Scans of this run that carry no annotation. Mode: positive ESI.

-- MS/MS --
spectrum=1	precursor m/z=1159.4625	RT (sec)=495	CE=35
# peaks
120.0803;21
128.8422;12
130.0493;14
136.0751;17
147.0759;26
178.2857;57
248.1234;36
270.1441;11
398.2027;18
416.2129;100
417.2158;20
544.2709;10
684.3281;12
702.3395;29
703.3441;12
815.4240;17
944.4711;11
1149.7194;17
1152.3248;13
1155.3866;15
1155.7098;18
1155.8673;12
1156.1222;23
1156.5908;18
1156.9773;11
1157.5901;13
1159.4464;18

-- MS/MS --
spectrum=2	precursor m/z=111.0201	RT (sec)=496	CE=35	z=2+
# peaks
42.0337;24
43.0177;12
55.0540;5
58.9324;3
75.9351;8
76.9949;2
79.4976;12
88.0040;11
88.5029;100
91.0055;2
93.0695;3
93.9456;4
97.0092;4
97.5081;6
99.5119;3
100.0108;20
102.9460;2
113.9632;3
115.9637;7
116.9615;48
133.9742;3
134.9721;6
178.2885;2

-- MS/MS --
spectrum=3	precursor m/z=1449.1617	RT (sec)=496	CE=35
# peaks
147.0760;15
160.9974;9
161.0066;12
161.0158;15
161.0250;16
161.0343;18
161.0435;16
161.0526;13
161.0619;10
161.0713;8
169.0967;7
178.2897;23
248.1236;33
270.1445;11
398.2027;14
416.2136;100
417.2164;23
702.3411;16
815.4250;10
944.4678;7
1437.1731;8
1442.2350;7
1443.8818;12
1445.4025;14
1445.5709;12
1445.8842;8
1446.5731;11
1447.6541;7

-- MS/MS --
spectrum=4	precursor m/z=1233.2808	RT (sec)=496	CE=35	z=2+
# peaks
120.0803;100
129.1017;66
130.0493;14
136.0752;61
141.1018;19
147.0760;21
169.0966;26
178.2884;19
216.0969;13
223.1072;14
227.1020;13
234.1235;11
248.1234;30
270.1438;20
283.1424;12
288.1547;46
398.2028;14
416.2134;50
417.2153;11
440.2130;16
1223.9733;15
1253.5448;13
1322.8386;16
1332.0771;12
1345.1864;14
1347.0199;14
1348.5145;14
1354.7889;13

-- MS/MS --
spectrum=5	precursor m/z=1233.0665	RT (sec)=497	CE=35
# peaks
120.0803;57
129.1017;21
130.0493;14
136.0753;40
141.1016;16
147.0759;19
169.0966;26
178.2897;100
248.1234;27
270.1441;28
288.1549;59
398.2029;19
416.2130;69
417.2165;14
702.3389;16
1224.5779;17
1228.0284;16
1229.8677;14
1230.8031;21
1231.1414;13

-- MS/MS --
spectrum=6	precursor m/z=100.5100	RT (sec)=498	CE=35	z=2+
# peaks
42.0336;10
43.0177;63
44.0129;7
55.0177;3
55.0540;11
56.0492;8
58.0285;6
58.0650;2
59.0490;2
59.0602;12
60.0442;100
72.0443;3
72.0806;3
82.0647;2
83.0124;3
83.0490;2
178.2863;3

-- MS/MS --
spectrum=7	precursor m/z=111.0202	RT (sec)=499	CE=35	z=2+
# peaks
42.0337;20
43.0177;10
55.0540;4
58.9324;2
75.9351;8
79.4976;8
88.0040;10
88.5029;100
91.0056;2
93.0695;3
93.9457;3
97.0092;4
97.5082;8
99.5119;2
100.0109;21
113.9633;2
115.9637;5
116.9616;45
133.9743;3
134.9721;6

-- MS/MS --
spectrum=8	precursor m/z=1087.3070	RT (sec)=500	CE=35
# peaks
120.0803;71
129.1016;18
130.0494;18
136.0751;52
147.0759;35
178.2925;16
230.1133;13
248.1234;49
270.1441;14
398.2025;27
416.2131;100
417.2153;18
544.2703;14
702.3404;37
1081.9838;14
1082.1741;18
1083.7963;14
1084.9977;16

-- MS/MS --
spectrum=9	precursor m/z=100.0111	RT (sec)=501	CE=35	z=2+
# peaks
42.0337;15
43.0177;66
44.0129;79
44.0210;22
44.0493;24
51.9478;13
55.0176;43
55.0540;65
56.0493;48
58.0285;70
58.0649;21
72.0440;31
72.0806;25
77.0415;14
82.0649;27
83.0124;19
83.0853;15
149.5769;13
149.5842;20
149.5929;39
149.6027;67
149.6126;100
149.6231;74
149.6329;43
149.6411;25
149.6502;20
178.2838;13
178.2911;21

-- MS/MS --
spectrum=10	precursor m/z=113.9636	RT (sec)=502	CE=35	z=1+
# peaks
40.9871;7
41.0384;5
42.0337;15
43.0177;4
44.0129;3
44.0493;5
58.9975;6
62.0235;10
68.0492;4
69.0696;3
71.0288;100
80.0341;17
82.0135;8
100.0239;4

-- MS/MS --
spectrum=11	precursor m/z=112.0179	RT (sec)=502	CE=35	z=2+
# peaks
42.0337;17
58.9324;3
75.9351;9
79.4976;10
88.5028;100
89.0015;3
89.0046;4
93.9456;4
97.5081;6
100.0108;18
116.9615;43
134.9720;5
178.2880;5

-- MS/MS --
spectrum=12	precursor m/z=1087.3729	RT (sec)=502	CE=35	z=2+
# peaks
120.0803;100
129.1018;51
130.0494;21
136.0752;64
141.1018;9
147.0760;27
149.6071;11
149.6175;14
149.6272;8
169.0965;14
173.1279;10
183.1489;10
201.1229;8
223.1075;13
227.1024;11
230.1133;9
240.1341;9
248.1236;30
251.1021;8
270.1438;12
283.1428;9
311.1378;8
398.2027;17
416.2133;59
417.2164;10
440.2124;9
702.3394;12
815.4244;8

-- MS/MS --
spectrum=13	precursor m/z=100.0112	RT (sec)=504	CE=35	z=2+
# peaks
41.0385;17
42.0338;24
42.8249;16
43.0177;86
44.0129;76
44.0211;15
50.7252;20
51.7603;16
55.0176;42
55.0540;100
56.0493;87
58.0285;95
58.0650;30
69.0332;21
72.0441;42
72.0806;28
78.6081;16
82.0648;35
83.0126;22
83.0853;20
98.0597;21
101.7957;16
101.7997;15
140.3956;15
145.6485;15
165.8806;15
178.2901;45
180.0398;15

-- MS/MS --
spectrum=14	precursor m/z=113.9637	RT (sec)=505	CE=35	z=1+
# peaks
40.9871;8
41.0384;5
42.0337;15
43.0177;4
44.0129;3
44.0493;4
55.0540;2
58.9976;7
62.0235;11
68.0492;4
69.0697;2
71.0288;100
79.0539;2
80.0341;17
82.0135;9
100.0240;4

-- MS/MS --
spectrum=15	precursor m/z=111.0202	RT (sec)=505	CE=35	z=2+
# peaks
42.0337;21
43.0177;8
55.0540;3
58.9324;3
75.9351;9
79.4976;6
88.0040;6
88.5028;100
93.9456;3
97.0093;4
97.5081;11
100.0108;22
115.9637;5
116.9616;44
133.9740;3
134.9720;6

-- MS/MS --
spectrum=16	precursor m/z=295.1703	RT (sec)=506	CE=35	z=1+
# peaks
52.0183;9
57.0698;9
75.0259;9
86.0296;8
93.0695;10
95.0853;11
97.0645;30
107.0854;12
109.0644;15
109.1009;14
111.0433;10
119.0849;12
121.0645;10
123.0801;34
137.0957;9
159.1165;16
295.1695;100

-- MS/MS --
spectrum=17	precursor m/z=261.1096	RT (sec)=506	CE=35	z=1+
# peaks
75.0258;27
90.1169;26
93.0698;29
95.0853;29
99.0439;29
105.0694;28
131.1378;33
212.9624;33
213.9032;26
261.1091;100

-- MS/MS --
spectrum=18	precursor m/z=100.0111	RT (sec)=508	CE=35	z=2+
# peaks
42.0338;22
43.0177;79
44.0129;57
44.1219;14
46.1099;13
49.2876;14
50.7258;21
53.0384;14
53.5815;13
55.0176;55
55.0540;74
56.0492;56
56.3690;14
58.0285;55
58.0650;27
58.1879;13
62.2049;14
63.6577;13
71.1847;13
72.0441;55
72.0805;34
77.0415;19
82.0649;28
83.0125;35
83.0852;21
147.8772;16
173.7425;16
178.2850;100

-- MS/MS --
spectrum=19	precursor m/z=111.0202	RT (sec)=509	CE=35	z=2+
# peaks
42.0337;32
43.0177;9
55.0540;4
58.9324;3
75.9351;11
79.4975;3
88.5029;100
93.0695;2
93.9456;5
97.0092;8
97.5081;41
99.5119;2
100.0108;58
106.0144;2
108.5171;3
113.9633;2
115.9637;6
116.9615;52
133.9743;4
134.9720;24
157.9879;7

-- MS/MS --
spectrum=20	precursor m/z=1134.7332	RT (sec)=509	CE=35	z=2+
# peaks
120.0804;22
129.1018;13
136.0753;15
138.0545;27
178.2897;100
204.0861;11
274.0903;11
416.2129;14
1123.6278;16
1127.4264;10
1132.6853;12
1137.9647;9
1148.3168;9
1148.7444;12
1172.1777;10
1191.4618;10
1211.4172;12
1223.2974;12
1240.8696;11
1282.3408;9
1285.0321;11
1287.7355;9
1288.4596;38
1306.6647;14
1338.8533;9
1375.4816;11
1375.6527;9
1542.2410;9

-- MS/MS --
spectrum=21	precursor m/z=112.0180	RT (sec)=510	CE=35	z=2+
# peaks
42.0337;17
58.9324;3
75.9351;10
79.4976;5
88.5029;100
89.0016;2
89.0046;4
93.9456;4
97.5081;10
100.0108;23
102.9460;3
116.9616;48
134.9720;7
178.2834;2
178.2935;2

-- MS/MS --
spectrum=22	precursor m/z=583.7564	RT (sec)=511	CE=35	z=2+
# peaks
253.1333;3
269.1282;3
271.1075;2
279.1125;2
297.1233;100
298.1267;19
299.1387;8
465.2279;2
565.2438;3
585.2599;4

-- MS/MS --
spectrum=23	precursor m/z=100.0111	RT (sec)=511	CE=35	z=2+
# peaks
41.0384;27
42.0337;28
43.0177;78
44.0129;59
44.0211;18
44.0494;20
44.9406;14
45.8180;14
55.0176;47
55.0540;100
55.1604;17
56.0493;73
58.0285;70
58.0649;24
62.4597;14
68.9943;21
72.0441;61
72.0804;45
75.0258;18
77.0414;15
82.0285;24
82.0648;25
83.0125;26
95.5914;14
96.5442;15
121.2709;16
128.8172;15
178.2891;28

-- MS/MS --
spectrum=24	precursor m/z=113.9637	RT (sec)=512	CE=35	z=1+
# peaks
40.9871;7
41.0384;4
42.0337;13
43.0177;3
44.0129;3
44.0493;4
55.0540;2
58.9976;6
62.0235;10
68.0492;3
71.0288;100
79.0539;2
80.0341;15
82.0135;8
100.0240;4

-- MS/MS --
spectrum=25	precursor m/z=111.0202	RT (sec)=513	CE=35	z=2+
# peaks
42.0337;18
43.0177;6
58.9324;3
75.9351;9
79.4975;4
88.0040;5
88.5029;100
93.9456;3
97.0092;3
97.5081;12
100.0108;21
115.9637;4
116.9616;46
134.9720;6

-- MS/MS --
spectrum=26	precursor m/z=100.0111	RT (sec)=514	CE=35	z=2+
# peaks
40.8626;18
41.0385;19
42.0337;34
43.0177;100
44.0129;66
44.0211;23
44.0494;27
50.7255;31
55.0177;32
55.0540;84
56.0492;74
58.0285;51
58.0649;38
66.8506;17
68.9944;29
69.0333;31
72.0441;61
72.0805;43
77.0416;26
78.6426;16
81.2430;16
82.0284;17
82.0649;33
83.0127;26
83.0853;23
104.4219;18
178.2890;86
195.5384;16

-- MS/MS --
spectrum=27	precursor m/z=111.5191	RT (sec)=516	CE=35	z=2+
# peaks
42.0337;20
43.0177;4
58.9324;3
75.9351;9
79.4975;4
88.0040;4
88.5029;100
89.0045;3
93.9456;3
97.0092;3
97.5081;15
100.0108;26
115.9637;2
116.9616;50
134.9720;8

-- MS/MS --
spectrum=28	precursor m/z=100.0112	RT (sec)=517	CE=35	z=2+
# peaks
43.0177;86
44.0129;62
44.0210;20
44.0493;22
47.7201;14
50.7260;26
54.0417;14
55.0176;42
55.0540;100
56.0492;67
57.0697;19
58.0284;56
58.0649;20
68.9945;20
69.0332;23
72.0441;51
72.0805;39
77.4502;14
79.0537;14
82.0283;20
82.0647;35
83.0127;17
83.0490;14
85.7981;14
87.6958;15
140.3029;14
178.2851;99
178.2949;29

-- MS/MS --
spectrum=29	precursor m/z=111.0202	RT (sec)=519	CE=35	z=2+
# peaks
42.0337;27
43.0177;6
55.0540;3
58.9324;3
75.9351;11
79.4974;2
88.5029;100
93.9456;4
97.0092;6
97.5081;42
100.0108;64
102.9458;2
115.9637;4
116.9615;54
133.9741;3
134.9720;25
157.9880;8

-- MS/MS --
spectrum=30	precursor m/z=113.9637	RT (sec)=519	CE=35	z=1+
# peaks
40.9871;8
41.0384;5
42.0337;15
43.0177;3
44.0129;3
44.0493;4
58.9976;7
62.0235;12
68.0492;5
69.0696;2
71.0288;100
79.0540;2
80.0341;21
82.0135;10
100.0240;3

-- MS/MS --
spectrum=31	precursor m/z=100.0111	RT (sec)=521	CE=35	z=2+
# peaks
41.0384;23
42.0337;36
43.0177;98
44.0129;54
44.0494;16
44.4777;14
46.3750;14
49.5400;16
50.7257;34
55.0177;25
55.0540;100
56.0492;61
57.0443;14
58.0284;53
58.0649;16
72.0441;45
72.0806;32
77.0416;21
77.2824;14
82.0284;22
82.0650;35
83.0124;41
102.7017;14
118.6229;14
157.9290;15
175.5243;14
178.2837;82
178.2937;62

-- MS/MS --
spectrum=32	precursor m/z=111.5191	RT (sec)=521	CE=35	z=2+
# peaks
42.0337;22
43.0177;4
58.9324;3
75.9351;10
79.4975;3
88.0040;3
88.5029;100
89.0046;3
93.9456;3
97.0092;4
97.5081;16
100.0108;28
102.9459;2
111.5188;2
115.9637;3
116.9615;49
134.9720;10
157.9880;2

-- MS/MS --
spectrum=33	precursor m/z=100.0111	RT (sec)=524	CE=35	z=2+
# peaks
41.0385;28
42.0338;18
43.0177;100
44.0129;79
44.0211;14
44.0493;21
55.0176;44
55.0540;88
56.0493;68
57.0446;16
57.0696;14
58.0285;64
58.0650;29
68.9944;25
69.0333;19
69.4805;16
72.0441;46
72.0462;14
72.0805;37
77.0414;18
82.0285;15
82.0648;39
83.0126;19
83.0853;20
115.0433;14
151.4171;16
152.3223;14
178.2897;37

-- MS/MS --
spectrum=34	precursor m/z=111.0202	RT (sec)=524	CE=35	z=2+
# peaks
42.0337;20
43.0177;4
58.9324;2
75.9351;9
79.4975;3
88.0040;2
88.5029;100
93.9456;3
97.0092;3
97.5081;16
100.0108;26
115.9637;3
116.9616;49
134.9721;9
178.2877;3

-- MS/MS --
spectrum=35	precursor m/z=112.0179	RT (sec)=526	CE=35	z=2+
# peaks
42.0337;21
58.9324;3
75.9350;12
79.4974;3
85.9432;2
88.5028;100
89.0045;5
93.9456;4
97.5081;20
100.0108;30
102.9458;2
116.9615;56
134.9720;12
157.9879;3

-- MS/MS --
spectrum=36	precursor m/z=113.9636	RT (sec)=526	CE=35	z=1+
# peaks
40.9871;7
41.0384;4
42.0337;15
43.0177;4
44.0129;3
44.0493;5
58.9976;7
62.0235;11
68.0492;3
71.0288;100
79.0539;3
80.0341;16
82.0135;8
100.0241;5

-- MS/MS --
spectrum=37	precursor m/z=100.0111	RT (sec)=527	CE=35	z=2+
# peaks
42.0337;15
43.0177;100
44.0129;44
44.0210;13
44.0494;19
55.0176;36
55.0540;71
56.0493;41
57.0446;14
58.0285;42
58.0650;17
68.9945;12
69.0332;13
72.0442;17
72.0805;23
75.0260;12
77.0413;19
79.0540;11
82.0650;21
83.0126;18
83.0853;21
112.3495;12
116.1204;12
116.9549;10
136.7334;11
178.2844;22
178.2920;18
178.8324;11

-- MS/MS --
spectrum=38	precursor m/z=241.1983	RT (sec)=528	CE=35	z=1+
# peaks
43.0177;5
55.0540;4
57.0696;2
59.0309;4
62.9895;2
67.0540;2
75.0258;100
81.0695;3
93.0363;74
95.0852;3
107.0851;2
115.0569;4
116.0523;7
241.1972;3

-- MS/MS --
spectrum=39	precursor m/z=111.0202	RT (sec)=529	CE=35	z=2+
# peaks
42.0337;20
43.0177;4
58.9324;2
75.9350;9
79.4975;3
88.0039;4
88.5028;100
93.9456;3
97.0092;3
97.5081;17
100.0108;29
102.9459;2
115.9636;3
116.9615;51
134.9720;9
157.9879;2

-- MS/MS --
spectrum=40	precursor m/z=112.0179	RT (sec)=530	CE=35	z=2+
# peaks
42.0337;20
58.9324;3
75.9351;11
79.4975;3
88.5029;100
89.0045;4
93.9456;4
97.5081;18
100.0108;28
102.9459;2
116.9615;52
134.9720;10
157.9880;3

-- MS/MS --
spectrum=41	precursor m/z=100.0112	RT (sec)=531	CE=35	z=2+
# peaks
41.0384;17
43.0177;96
44.0129;54
44.0494;33
47.5383;13
50.7251;19
55.0176;42
55.0540;100
56.0492;60
58.0285;66
58.0649;22
59.0310;14
66.7297;13
68.9944;18
72.0441;40
72.0808;23
72.3235;13
75.0258;17
76.8417;14
77.0413;19
82.0285;15
82.0648;39
83.0852;29
108.3947;13
109.2281;19
126.2146;15
178.2844;48
178.2938;26

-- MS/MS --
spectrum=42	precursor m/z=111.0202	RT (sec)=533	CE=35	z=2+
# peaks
42.0337;30
43.0177;4
58.9325;4
75.9352;13
79.4976;2
85.9434;2
88.5030;100
91.0055;3
93.9457;5
97.0093;6
97.5083;38
100.0109;70
102.9461;2
108.5173;2
115.9639;5
116.9617;57
117.9695;2
134.9723;31
157.9883;11

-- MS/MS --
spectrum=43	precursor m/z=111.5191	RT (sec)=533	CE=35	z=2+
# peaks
42.0337;27
43.0177;4
58.9324;4
75.9351;13
79.4975;3
85.9432;2
88.5029;100
89.0045;3
93.9456;4
97.0092;4
97.5081;30
100.0108;51
102.9459;2
111.5188;11
115.9637;3
116.9616;59
134.9721;21
157.9879;6

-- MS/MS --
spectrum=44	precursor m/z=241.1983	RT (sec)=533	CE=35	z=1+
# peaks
43.0177;3
55.0540;2
59.0309;4
75.0258;100
77.0414;3
81.0695;2
93.0363;73
95.0852;2
115.0570;4
116.0522;7
241.1978;4

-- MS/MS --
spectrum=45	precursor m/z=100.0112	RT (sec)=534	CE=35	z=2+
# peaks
40.2501;14
42.0337;30
43.0177;100
44.0129;55
44.0494;17
49.8462;15
50.7256;28
53.0383;18
55.0177;20
55.0540;100
56.0492;46
58.0285;59
58.0648;24
68.9945;25
69.0332;17
72.0440;40
72.0805;42
77.0415;35
79.0538;16
82.0285;14
82.0649;34
83.0123;16
83.0854;17
96.6469;16
113.4168;16
129.5391;15
160.2076;15
178.2924;39

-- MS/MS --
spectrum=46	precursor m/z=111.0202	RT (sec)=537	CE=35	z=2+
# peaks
42.0337;28
43.0177;4
58.9324;4
75.9351;11
79.4975;3
85.9433;2
88.5029;100
91.0055;2
93.9457;4
97.0093;4
97.5082;34
100.0109;67
102.9461;2
108.5173;2
115.9638;3
116.9617;58
133.9744;2
134.9722;27
157.9883;10

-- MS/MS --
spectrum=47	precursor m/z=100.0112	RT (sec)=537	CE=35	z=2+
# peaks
41.0385;16
42.0336;19
43.0177;87
44.0129;70
44.0211;19
44.0494;34
50.7254;35
55.0176;41
55.0540;100
56.0492;80
57.0569;17
58.0285;72
58.0650;20
58.1120;15
59.0311;22
68.9945;17
69.0333;17
72.0440;45
72.0805;54
77.0416;19
82.0285;16
82.0648;47
83.0125;25
83.0853;27
88.8902;16
118.8507;16
157.5031;17
178.2903;93

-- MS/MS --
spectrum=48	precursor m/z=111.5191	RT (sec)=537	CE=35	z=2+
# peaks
42.0337;22
58.9324;3
75.9351;11
79.4974;3
88.5029;100
89.0045;3
93.9456;3
97.0092;2
97.5081;17
100.0108;32
102.9459;2
111.5188;4
115.9637;2
116.9615;56
134.9720;11
157.9879;3

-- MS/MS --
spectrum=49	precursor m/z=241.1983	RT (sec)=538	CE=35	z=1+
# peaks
43.0177;2
59.0309;3
67.0540;2
75.0258;100
77.0414;2
91.0539;3
93.0363;74
95.0852;2
115.0570;3
116.0523;8
241.1976;5

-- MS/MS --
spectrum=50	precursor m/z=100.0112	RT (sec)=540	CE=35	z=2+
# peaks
42.0338;20
43.0177;100
43.0781;13
44.0130;60
44.0210;22
44.0493;35
44.1337;12
50.7251;27
55.0176;34
55.0540;83
56.0492;42
58.0285;45
58.0650;23
59.0308;17
63.5314;12
68.9945;18
71.2225;13
72.0440;45
72.0805;36
75.0256;16
78.0724;12
82.0650;28
83.0125;24
83.0851;21
114.8311;14
132.5469;13
178.2895;84
181.6122;14

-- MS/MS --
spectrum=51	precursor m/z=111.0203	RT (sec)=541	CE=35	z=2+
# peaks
42.0337;28
43.0177;4
58.9324;4
75.9352;13
79.4975;2
85.9433;3
88.5030;100
93.9457;4
97.0093;4
97.5082;39
100.0109;72
102.9460;2
115.9638;4
116.9617;65
134.9723;31
157.9884;11

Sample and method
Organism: Homo sapiens
Instrument: Thermo Orbitrap Fusion Lumos Tribrid
Sample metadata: treatment: CD19 CAR T cell therapy; clinical group: leukemia, long-term responder to CD19 CAR T therapy; material: bone marrow serum; method: reversed-phase positive; time: day 28 after CAR T infusion; outcome: Long-term responders
Title: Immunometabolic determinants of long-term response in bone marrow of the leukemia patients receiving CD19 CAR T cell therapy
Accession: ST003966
